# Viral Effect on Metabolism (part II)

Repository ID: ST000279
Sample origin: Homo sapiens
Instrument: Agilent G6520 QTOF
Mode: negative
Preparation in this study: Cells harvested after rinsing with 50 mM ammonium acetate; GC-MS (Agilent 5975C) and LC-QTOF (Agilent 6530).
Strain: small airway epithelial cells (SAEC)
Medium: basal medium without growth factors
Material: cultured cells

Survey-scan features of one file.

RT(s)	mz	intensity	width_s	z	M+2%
1021	477.331	1.1e3	24	-	-
1023	285.044	2.3e3	53	-	-
1023	120.036	1.9e3	14	-	-
1025	194.939	2.2e3	15	-	-
1025	421.987	1.2e3	11	-	-
1026	400.005	3.8e3	12	1	-
1027	461.285	1.6e3	4	-	-
1028	297.204	1.2e3	29	-	-
1030	583.346	1.2e3	22	-	-
1031	448.270	1.3e3	99	-	-
1032	448.273	1.3e3	17	-	-
1033	194.933	2.4e3	7	-	-
1033	235.181	1.4e3	128	-	-
1034	253.072	1.4e3	79	-	-
1035	463.286	1.7e3	28	-	-
1035	261.069	1.3e3	15	-	-
1036	365.228	1.8e3	15	-	-
1036	229.046	1.5e3	12	-	-
1036	269.040	1.3e3	12	-	-
1036	624.406	1.2e3	193	-	-
1036	261.126	1.1e3	21	-	-
1037	261.073	1.7e3	11	-	-
1037	475.299	1.4e3	62	-	-
1037	229.043	1.1e3	13	-	-
1038	275.101	1.4e3	10	-	-
1039	375.181	1.2e3	20	-	-
1041	304.169	1.3e3	44	-	-
1042	156.948	1.6e3	39	-	-
1042	448.274	1.4e3	14	-	-
1043	188.938	2.2e3	73	-	-
1043	303.083	1.8e3	10	-	-
1043	186.998	1.6e3	7	-	-
1044	271.022	1.1e3	9	-	-
1045	477.329	1.1e3	12	-	-
1047	249.021	3.2e3	111	-	-
1047	347.211	1.4e3	140	-	-
1047	621.358	1.1e3	9	-	-
1049	304.078	3.9e3	10	-	-
1049	286.069	1.8e3	9	-	-
1049	326.058	1.4e3	10	-	-
1050	474.278	1.1e3	32	-	-
1051	220.888	2.3e3	110	-	-
1051	318.261	1.9e3	68	-	-
1051	304.169	1.2e3	59	-	-
1052	156.952	1.5e3	9	-	-
1052	202.054	1.4e3	102	-	-
1053	473.281	3.0e3	265	-	-
1053	192.069	1.1e3	42	-	-
1054	423.276	1.5e3	73	-	-
1055	432.266	1.6e3	66	-	-
1056	343.072	3.9e3	14	-	-
1056	489.275	2.1e3	38	-	-
1056	414.252	1.3e3	174	-	-
1057	599.378	1.9e3	426	1	-
1057	271.082	1.1e3	8	-	-
1058	447.273	3.2e3	428	-	-
1059	487.280	1.9e3	81	-	-
1059	365.231	1.8e3	29	-	-
1059	209.069	1.6e3	63	-	-
1059	583.343	1.4e3	28	1	-
1059	359.201	1.2e3	66	-	-
1059	297.200	1.1e3	21	-	-
1061	391.250	1.6e3	101	-	-
1062	461.287	1.8e3	45	-	-
1062	196.995	1.6e3	12	-	-
1062	271.020	1.2e3	7	-	-
1062	336.897	1.2e3	45	-	-
1062	474.284	1.1e3	15	-	-
1063	608.381	1.1e3	33	-	-
1064	205.052	1.2e3	31	-	-
1064	271.017	1.1e3	9	-	-
1065	275.017	2.9e3	12	-	-
1065	591.330	1.2e3	9	-	-
1066	419.271	1.1e3	24	-	-
1067	212.996	1.8e3	13	-	-
1067	130.993	1.2e3	21	-	-
1068	301.014	2.2e3	13	-	-
1068	431.109	1.3e3	9	-	-
1068	444.067	1.3e3	11	-	-
1069	219.019	2.7e3	13	-	-
1069	196.036	2.5e3	10	-	-
1069	134.036	2.4e3	9	-	-
1069	234.993	2.2e3	16	-	-
1069	228.977	1.8e3	11	-	-
1069	129.019	1.7e3	12	-	-
1069	477.329	1.4e3	108	-	-
1069	134.967	1.2e3	5	-	-
1070	301.011	1.9e3	13	-	-
1070	192.066	1.6e3	39	-	-
1070	116.071	1.6e3	88	-	-
1070	294.991	1.6e3	12	-	-
1070	179.028	1.5e3	12	-	-
1070	199.042	1.3e3	14	-	-
1070	417.094	1.2e3	11	-	-
1070	565.323	1.1e3	43	-	-
1070	152.044	1.1e3	10	-	-
1071	204.034	2.0e3	10	-	-
1073	780.027	1.1e3	147	-	-
1075	742.067	2.2e3	12	1	-
1077	450.313	1.9e3	154	-	-
